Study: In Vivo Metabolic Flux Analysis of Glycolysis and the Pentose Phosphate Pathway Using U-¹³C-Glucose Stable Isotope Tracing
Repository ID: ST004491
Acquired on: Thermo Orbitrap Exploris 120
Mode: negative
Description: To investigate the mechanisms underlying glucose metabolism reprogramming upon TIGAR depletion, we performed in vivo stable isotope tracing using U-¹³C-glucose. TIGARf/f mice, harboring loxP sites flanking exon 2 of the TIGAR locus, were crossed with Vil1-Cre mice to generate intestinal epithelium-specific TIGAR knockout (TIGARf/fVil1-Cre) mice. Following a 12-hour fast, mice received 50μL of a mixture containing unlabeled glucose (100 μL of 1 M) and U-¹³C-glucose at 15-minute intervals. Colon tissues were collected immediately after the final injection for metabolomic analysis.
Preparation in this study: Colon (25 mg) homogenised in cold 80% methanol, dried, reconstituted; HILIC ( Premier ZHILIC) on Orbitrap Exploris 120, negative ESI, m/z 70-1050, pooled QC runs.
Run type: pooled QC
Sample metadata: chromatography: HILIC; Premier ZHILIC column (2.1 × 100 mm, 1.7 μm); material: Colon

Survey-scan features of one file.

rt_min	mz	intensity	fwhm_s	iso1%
7.10	176.895	3.0e5	2	-
7.12	201.026	1.4e6	5	-
7.12	114.934	2.0e5	13	-
7.13	195.906	1.2e6	25	-
7.13	78.959	6.3e5	2	-
7.13	176.895	3.2e5	3	-
7.13	177.903	2.5e5	14	-
7.13	559.940	3.4e5	12	-
7.13	543.965	6.8e5	12	-
7.13	442.017	5.4e5	11	-
7.14	532.968	3.1e5	8	37
7.14	236.953	2.4e5	70	-
7.14	111.009	9.3e5	2	7
7.14	463.987	5.1e5	12	21
7.14	96.970	2.7e5	4	-
7.15	543.953	8.2e5	11	-
7.15	603.974	7.1e5	12	-
7.15	271.473	5.2e5	11	-
7.15	565.935	4.4e5	13	-
7.15	581.909	2.5e5	11	30
7.15	663.912	2.3e5	13	27
7.16	78.959	6.2e5	5	-
7.17	544.955	2.0e5	9	-
7.17	192.911	3.7e5	47	-
7.18	168.989	2.6e5	2	-
7.18	201.025	1.4e6	3	-
7.19	625.956	2.0e5	12	-
7.20	176.895	2.8e5	1	-
7.22	172.958	6.6e5	3	-
7.23	85.004	2.3e5	12	-
7.24	201.025	1.4e6	2	-
7.25	154.947	1.1e6	6	-
7.26	176.895	2.3e5	1	-
7.27	201.026	1.5e6	2	-
7.28	96.970	2.3e5	4	-
7.29	176.895	2.4e5	6	-
7.31	172.958	8.4e5	6	-
7.32	154.947	1.2e6	5	-
7.32	201.026	1.6e6	3	-
7.32	96.970	2.0e5	4	-
7.33	134.047	2.1e5	2	-
7.35	201.026	1.6e6	4	-
7.36	78.959	2.6e5	3	-
7.36	178.984	2.4e5	54	-
7.38	172.958	9.0e5	9	-
7.38	191.020	3.7e5	1	-
7.39	154.947	1.3e6	7	-
7.39	166.984	2.9e5	54	-
7.39	176.895	2.0e5	9	-
7.40	191.020	3.7e5	5	-
7.41	78.959	2.0e5	2	-
7.43	115.004	3.1e5	9	-
7.43	196.994	4.6e5	28	-
7.45	168.989	2.6e5	2	-
7.46	134.047	2.0e5	6	-
7.46	134.895	2.0e5	20	-
7.47	201.026	1.7e6	5	-
7.49	196.994	4.3e5	2	-
7.49	178.984	2.2e5	5	-
7.50	141.017	8.8e5	11	-
7.55	178.984	2.2e5	2	-
7.55	154.947	1.3e6	2	-
7.55	217.003	7.0e5	18	-
7.55	134.047	2.0e5	2	-
7.55	203.023	2.7e5	30	-
7.58	115.004	2.3e5	12	-
7.61	172.958	8.7e5	1	-
7.62	168.989	2.9e5	5	-
7.62	191.020	2.2e5	2	-
7.62	201.026	1.7e6	11	-
7.65	141.017	9.2e5	21	-
7.67	195.906	5.5e5	31	-
7.67	191.020	2.2e5	2	-
7.67	85.004	2.2e5	11	-
7.69	178.984	2.0e5	2	-
7.69	154.947	1.2e6	3	-
7.70	178.984	2.1e5	1	-
7.70	191.020	2.0e5	4	-
7.71	168.989	2.7e5	3	-
7.75	203.023	2.9e5	19	-
7.75	376.945	2.0e5	33	-
7.75	117.929	3.6e5	6	-
7.75	168.989	2.8e5	3	-
7.76	338.989	9.0e5	33	-
7.76	191.020	2.0e5	2	-
7.77	217.003	6.6e5	65	-
7.77	360.971	3.8e5	33	-
7.77	154.947	1.1e6	5	-
7.79	168.989	2.9e5	4	-
7.80	85.004	2.3e5	2	-
7.80	196.994	4.3e5	18	-
7.82	154.947	1.1e6	5	-
7.85	117.929	3.4e5	6	-
7.87	89.024	2.6e5	7	-
7.88	201.026	1.7e6	63	-
7.90	168.989	2.9e5	5	-
7.91	154.947	1.1e6	5	-
7.92	117.929	3.4e5	8	-
7.93	283.029	2.2e5	83	-
7.94	146.966	2.0e5	7	-
